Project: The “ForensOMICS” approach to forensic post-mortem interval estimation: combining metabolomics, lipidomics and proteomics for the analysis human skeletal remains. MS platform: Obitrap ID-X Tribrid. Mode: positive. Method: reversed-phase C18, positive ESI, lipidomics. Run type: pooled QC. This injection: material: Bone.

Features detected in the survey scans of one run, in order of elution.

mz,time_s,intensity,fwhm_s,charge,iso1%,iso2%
527.437,164,8.6e5,5,-,-,-
728.590,164,7.9e5,4,-,-,-
628.502,164,7.8e5,8,-,-,-
665.421,164,7.8e5,5,-,-,-
550.421,164,7.7e5,12,-,-,-
993.751,164,7.7e5,5,-,-,-
422.386,164,7.4e5,8,-,-,-
865.599,164,7.4e5,9,-,-,-
554.464,164,6.7e5,4,1,33,-
861.672,164,6.6e5,11,-,-,-
428.375,164,5.7e5,4,-,-,-
684.564,164,5.5e5,4,-,-,-
878.641,164,5.4e5,4,-,-,-
414.359,164,5.3e5,4,-,-,-
656.533,164,5.2e5,4,-,-,-
747.568,164,5.2e5,4,-,-,-
773.619,164,5.0e5,4,-,-,-
608.100,164,4.9e5,8,-,-,-
688.522,165,1.0e6,4,-,-,-
552.354,165,6.0e5,6,3,70,-
753.473,166,6.1e5,5,2,89,-
362.307,166,5.2e5,5,-,-,-
493.652,166,5.1e5,3,-,-,-
439.384,166,5.0e5,18,-,-,-
796.522,166,2.1e6,5,1,35,-
527.906,166,2.0e6,5,-,-,-
1124.825,166,1.6e6,5,-,-,-
1168.852,166,1.6e6,5,1,54,-
904.695,166,1.4e6,11,-,-,-
948.721,166,1.4e6,5,-,-,-
568.736,166,9.8e5,5,-,-,-
844.086,166,9.1e5,5,-,-,-
790.591,166,8.3e5,9,-,-,-
1054.774,166,8.3e5,4,-,-,-
377.328,166,8.2e5,18,-,-,-
638.975,166,7.5e5,5,-,-,-
583.412,166,7.4e5,5,-,-,-
713.011,166,7.0e5,5,-,-,-
582.039,166,5.3e5,5,-,-,-
775.486,166,5.2e5,4,2,80,-
454.391,166,5.1e5,4,-,-,-
757.038,166,5.1e5,4,-,-,-
483.378,167,1.0e6,25,-,-,-
680.511,167,5.0e5,5,-,-,-
550.388,167,7.7e5,7,-,-,-
354.338,169,5.0e5,7,-,-,-
491.376,170,2.3e6,8,2,60,-
964.716,172,2.2e6,7,1,59,15
496.423,172,1.0e6,5,1,27,-
510.438,172,7.7e5,5,1,31,-
703.541,172,7.0e5,10,-,-,-
378.360,172,6.9e5,5,-,-,-
861.672,172,6.8e5,7,-,-,-
728.590,172,6.6e5,11,-,-,-
400.380,172,6.1e5,5,-,-,-
481.454,172,5.5e5,2,-,-,-
430.391,172,1.2e6,5,1,39,-
1080.800,172,1.2e6,5,-,-,-
905.698,172,7.7e5,9,-,-,-
923.641,172,6.9e5,5,-,-,-
469.363,173,1.4e6,6,2,55,-
663.482,173,4.8e5,4,-,-,-
519.044,174,1.8e6,5,3,99,-
382.334,174,8.4e5,5,1,25,-
678.532,174,1.6e6,7,1,56,10
1037.777,174,9.5e5,5,1,33,-
1125.830,174,7.1e5,5,-,-,-
1184.848,174,6.4e5,5,-,-,-
528.428,174,6.0e5,6,-,-,-
761.551,174,5.9e5,3,2,69,-
636.521,174,5.6e5,6,1,28,-
1141.825,174,5.0e5,5,-,-,-
810.538,175,8.3e5,5,1,55,-
504.369,176,5.4e5,12,-,-,-
452.396,176,7.3e5,20,-,-,-
385.381,176,5.8e5,6,-,-,-
728.000,177,5.0e5,7,-,-,-
408.310,178,4.9e5,6,-,-,-
611.170,180,5.8e5,5,1,59,-
731.460,181,7.7e5,4,-,-,-
753.473,181,7.2e5,3,-,-,-
408.370,181,7.1e5,13,-,-,-
709.949,181,6.7e5,4,-,-,-
466.412,181,6.4e5,6,-,-,-
483.880,181,6.3e5,15,-,-,-
728.497,181,6.0e5,6,1,47,-
717.524,181,5.5e5,7,2,67,-
508.378,181,5.4e5,7,1,30,-
627.103,181,5.1e5,4,3,82,-
683.974,181,5.1e5,4,-,-,-
695.512,181,5.1e5,6,2,74,-
445.122,181,4.8e5,4,-,-,-
583.412,182,9.2e5,4,-,-,-
597.753,182,7.3e5,4,-,-,-
367.334,182,7.3e5,5,1,19,-
673.499,183,6.1e5,7,2,51,-
744.585,186,2.2e6,7,1,44,-
510.393,186,1.8e6,6,1,38,-
408.310,186,1.2e6,5,1,29,-
1081.803,186,9.9e5,8,-,-,-
575.415,186,8.3e5,4,-,-,-
945.654,186,6.8e5,2,-,-,-
572.468,186,5.0e5,8,-,-,-
616.961,187,1.0e6,8,-,-,-
700.559,188,2.3e6,5,1,43,-
466.331,188,1.9e6,6,1,39,-
545.505,188,1.1e6,7,1,48,-
358.312,188,1.0e6,5,1,24,-
495.367,188,8.3e5,5,-,-,-
687.434,188,8.0e5,6,-,-,-
379.284,188,7.6e5,5,-,-,-
797.500,188,5.8e5,4,2,97,-
536.406,188,5.7e5,8,-,-,-
671.489,188,5.4e5,7,-,-,-
535.362,188,5.4e5,5,-,-,-
415.331,188,5.2e5,4,-,-,-
451.327,188,5.1e5,3,-,-,-
716.519,188,4.8e5,4,-,-,-
487.362,190,2.2e6,2,-,-,-
531.388,190,1.9e6,2,-,-,-
600.471,190,1.8e6,5,1,30,-
575.415,190,1.5e6,2,-,-,-
443.336,190,1.4e6,2,-,-,-
473.346,190,1.4e6,2,-,-,-
517.373,190,1.1e6,4,-,-,-
756.535,190,1.0e6,5,-,-,-
619.441,190,1.0e6,4,1,48,-
993.749,190,1.0e6,6,-,-,-
393.211,190,1.0e6,2,-,-,-
997.700,190,9.8e5,4,-,-,-
617.476,190,9.6e5,8,1,39,-
399.310,190,9.5e5,3,-,-,-
705.515,190,9.1e5,5,-,-,-
518.406,190,9.0e5,6,1,33,-
731.463,190,8.3e5,5,-,-,-
429.320,190,7.9e5,4,-,-,-
888.113,190,7.6e5,4,-,-,-
902.631,190,7.3e5,3,-,-,-
661.489,190,7.0e5,6,-,-,-
437.237,190,6.9e5,4,-,-,-
617.935,190,6.7e5,2,2,39,-
751.519,190,6.5e5,8,1,47,-
545.344,190,6.4e5,4,-,-,-
481.263,190,6.4e5,4,-,-,-
1189.789,190,6.1e5,3,-,-,-
664.468,190,5.7e5,2,-,-,-
854.636,190,5.2e5,14,1,53,-
909.650,190,5.2e5,4,1,91,-
1057.723,190,5.0e5,4,-,-,-
501.379,190,4.9e5,5,-,-,-
628.501,190,4.8e5,5,-,-,-
559.474,190,4.8e5,9,-,-,-
656.533,191,1.3e6,6,-,-,-
521.383,191,1.1e6,5,1,35,-
674.486,191,5.6e5,5,-,-,-
491.877,191,5.5e5,2,-,-,-
679.441,191,5.3e5,6,-,-,-
452.521,191,1.1e6,5,1,32,-
544.422,192,1.6e6,8,1,28,-
964.600,192,8.5e5,6,-,-,-
665.799,192,6.0e5,8,-,-,-
524.370,194,9.8e5,7,-,-,-
680.480,194,6.5e5,6,-,-,-
583.412,194,5.0e5,5,-,-,-
509.385,194,5.2e5,9,-,-,-
384.328,195,1.3e6,5,1,21,-
572.935,195,6.3e5,6,-,-,-
963.597,196,9.9e5,6,-,-,-
533.506,197,2.0e6,2,1,31,-
857.601,197,1.9e6,3,-,-,-
501.357,197,1.7e6,2,-,-,-
443.336,197,1.7e6,2,-,-,-
399.310,197,1.6e6,2,-,-,-
503.373,197,1.6e6,5,1,32,-
561.414,197,1.6e6,3,1,49,-
487.363,197,1.5e6,2,1,34,-
985.579,197,1.4e6,6,1,78,-
1129.782,197,1.4e6,2,1,67,-
571.360,197,1.4e6,3,1,40,-
1008.742,197,1.4e6,2,1,49,-
746.565,197,1.4e6,3,-,-,-
821.572,197,1.3e6,3,-,-,-
519.367,197,1.3e6,2,1,26,-
611.428,197,1.3e6,6,1,42,-
429.320,197,1.2e6,2,-,-,-
613.445,197,1.2e6,3,1,63,-
509.321,197,1.1e6,3,1,26,-
493.352,197,1.1e6,2,-,-,-
733.487,197,1.1e6,3,1,43,-
673.494,197,1.1e6,2,-,-,-
730.980,197,1.1e6,2,-,-,-
634.246,197,1.0e6,5,-,-,-
738.475,197,1.0e6,2,-,-,-
707.508,197,1.0e6,6,-,-,-
1096.795,197,9.9e5,3,1,59,-
571.461,197,9.5e5,3,-,-,-
635.487,197,9.5e5,3,1,31,-
728.001,197,9.3e5,2,-,-,-
572.469,197,9.1e5,2,-,-,-
677.461,197,8.8e5,2,-,-,-
